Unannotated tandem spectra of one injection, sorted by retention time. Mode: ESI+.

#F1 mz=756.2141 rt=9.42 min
```text
753.703, 50%
753.607, 50%
753.238, 50%
738.617, 50%
732.593, 50%
730.610, 50%
666.166, 50%
612.214, 50%
571.469, 50%
184.074, 100%
```

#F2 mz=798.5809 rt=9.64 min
```text
798.586, 99%
798.570, 100%
740.526, 8%
706.589, 13%
599.527, 8%
184.066, 4%
```

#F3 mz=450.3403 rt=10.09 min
```text
450.343, 73%
450.337, 100%
362.960, 4%
281.159, 4%
279.163, 4%
275.164, 4%
243.187, 4%
238.120, 4%
237.135, 4%
225.197, 4%
88.114, 4%
60.072, 14%
60.067, 4%
59.079, 4%
59.069, 14%
59.061, 31%
```

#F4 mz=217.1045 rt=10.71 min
```text
217.106, 84%
217.102, 100%
173.077, 10%
158.013, 63%
158.008, 53%
157.025, 10%
129.126, 10%
111.113, 16%
98.977, 10%
```

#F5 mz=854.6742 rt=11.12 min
```text
854.682, 87%
854.670, 100%
810.622, 20%
810.598, 53%
810.586, 49%
796.636, 45%
796.628, 66%
796.616, 74%
796.604, 50%
796.592, 62%
```

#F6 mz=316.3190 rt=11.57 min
```text
316.321, 100%
299.296, 69%
299.286, 69%
299.276, 23%
267.258, 15%
256.976, 15%
127.074, 15%
```

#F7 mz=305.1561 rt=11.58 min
```text
305.161, 100%
305.156, 92%
259.239, 8%
245.059, 8%
113.061, 8%
111.115, 8%
59.067, 4%
```

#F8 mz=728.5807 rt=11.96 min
```text
728.591, 54%
728.580, 100%
728.572, 50%
711.549, 9%
685.667, 4%
684.972, 4%
684.680, 4%
682.980, 4%
671.402, 4%
668.725, 4%
667.706, 4%
667.549, 4%
666.804, 4%
640.834, 4%
309.190, 4%
301.203, 4%
```

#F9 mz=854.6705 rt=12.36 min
```text
854.674, 73%
854.666, 82%
854.658, 72%
796.664, 18%
796.644, 31%
796.636, 54%
796.624, 68%
796.612, 100%
796.604, 73%
796.588, 36%
794.588, 9%
```

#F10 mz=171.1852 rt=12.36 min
```text
171.185, 28%
93.053, 28%
89.071, 100%
72.048, 28%
55.056, 14%
```

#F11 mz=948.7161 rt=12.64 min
```text
948.724, 100%
948.707, 65%
887.690, 7%
873.084, 7%
790.519, 7%
265.162, 7%
```

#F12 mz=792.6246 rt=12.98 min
```text
792.636, 63%
792.625, 100%
734.609, 8%
155.182, 4%
```

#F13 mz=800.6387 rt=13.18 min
```text
800.646, 84%
800.638, 100%
184.070, 5%
```

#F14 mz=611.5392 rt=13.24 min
```text
611.545, 68%
611.538, 88%
611.531, 100%
218.104, 4%
```

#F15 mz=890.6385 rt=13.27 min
```text
890.652, 66%
890.643, 73%
890.631, 100%
837.616, 13%
610.559, 6%
```

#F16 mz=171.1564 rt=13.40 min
```text
89.073, 100%
72.053, 39%
72.045, 39%
70.066, 39%
68.048, 39%
```

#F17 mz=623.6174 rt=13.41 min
```text
623.622, 100%
623.611, 69%
59.061, 16%
```

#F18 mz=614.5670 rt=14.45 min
```text
614.574, 83%
614.563, 67%
597.558, 28%
579.546, 61%
579.540, 100%
579.533, 95%
579.526, 83%
341.304, 28%
313.278, 33%
313.268, 33%
```

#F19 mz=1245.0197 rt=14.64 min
```text
1245.033, 53%
1245.018, 100%
1245.003, 59%
837.669, 17%
```

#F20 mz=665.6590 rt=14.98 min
```text
665.667, 67%
665.659, 90%
647.676, 41%
647.665, 77%
647.651, 91%
647.640, 77%
647.633, 100%
```

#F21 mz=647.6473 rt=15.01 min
```text
647.700, 9%
647.682, 13%
647.664, 48%
647.646, 100%
647.631, 45%
647.617, 20%
647.610, 9%
647.602, 20%
647.584, 13%
647.577, 11%
647.566, 13%
647.556, 17%
647.538, 15%
647.502, 11%
647.455, 11%
647.433, 7%
```

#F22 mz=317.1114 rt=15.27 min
```text
317.116, 60%
317.111, 100%
300.299, 10%
256.963, 20%
256.958, 10%
```

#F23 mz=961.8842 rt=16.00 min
```text
962.229, 10%
961.927, 25%
961.909, 25%
961.896, 38%
961.874, 40%
961.852, 58%
961.839, 70%
961.830, 79%
961.817, 100%
961.804, 50%
961.795, 36%
961.786, 22%
961.769, 14%
961.742, 14%
961.725, 10%
961.712, 12%
961.690, 7%
```

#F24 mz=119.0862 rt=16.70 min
```text
119.086, 100%
91.056, 50%
91.052, 33%
87.102, 5%
86.100, 5%
73.086, 5%
60.053, 17%
60.049, 11%
60.043, 11%
51.027, 5%
```

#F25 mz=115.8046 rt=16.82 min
```text
74.099, 100%
72.084, 5%
```

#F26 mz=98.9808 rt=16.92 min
```text
80.975, 68%
58.066, 32%
57.037, 32%
56.969, 65%
54.995, 65%
54.988, 100%
54.983, 32%
```

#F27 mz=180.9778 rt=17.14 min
```text
180.980, 58%
180.976, 67%
163.993, 33%
140.000, 67%
139.996, 100%
139.993, 41%
122.981, 50%
122.975, 33%
122.971, 41%
122.968, 58%
```

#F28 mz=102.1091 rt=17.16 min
```text
74.098, 48%
72.081, 13%
60.085, 59%
60.048, 100%
58.068, 17%
```

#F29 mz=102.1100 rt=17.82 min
```text
74.098, 44%
60.084, 98%
60.048, 100%
58.068, 20%
```

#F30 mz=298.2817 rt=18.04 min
```text
298.282, 100%
281.227, 5%
281.203, 5%
281.187, 5%
281.149, 5%
281.102, 5%
280.112, 5%
266.258, 15%
266.251, 15%
266.242, 15%
266.067, 5%
265.249, 10%
253.920, 10%
248.250, 20%
248.238, 15%
```

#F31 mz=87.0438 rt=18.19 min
```text
87.044, 100%
70.070, 34%
70.054, 16%
70.041, 16%
70.031, 16%
69.036, 16%
60.060, 16%
59.066, 16%
59.061, 34%
59.056, 32%
```

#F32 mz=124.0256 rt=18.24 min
```text
124.027, 100%
89.055, 9%
83.075, 9%
83.062, 9%
83.054, 9%
83.001, 64%
82.997, 73%
82.995, 55%
54.044, 9%
```

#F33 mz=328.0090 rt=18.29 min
```text
328.007, 100%
311.258, 57%
279.245, 22%
279.227, 22%
252.015, 22%
175.993, 22%
174.990, 22%
98.985, 33%
```

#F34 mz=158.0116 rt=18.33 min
```text
158.013, 94%
140.013, 9%
140.003, 9%
116.949, 9%
98.981, 45%
98.975, 100%
98.971, 41%
54.993, 9%
```

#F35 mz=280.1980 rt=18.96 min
```text
206.096, 35%
206.090, 50%
206.086, 73%
205.086, 23%
150.032, 42%
150.025, 100%
149.026, 88%
149.021, 80%
149.016, 23%
```

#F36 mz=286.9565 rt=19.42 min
```text
286.960, 100%
286.955, 63%
270.207, 13%
228.906, 13%
128.953, 26%
113.062, 50%
```

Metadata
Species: Homo sapiens
Preparation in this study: Plasma lipid extraction; UPLC (ACQUITY H-Class) coupled to TripleTOF 5600 mass spectrometer.
Sample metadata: material: plasma
Title: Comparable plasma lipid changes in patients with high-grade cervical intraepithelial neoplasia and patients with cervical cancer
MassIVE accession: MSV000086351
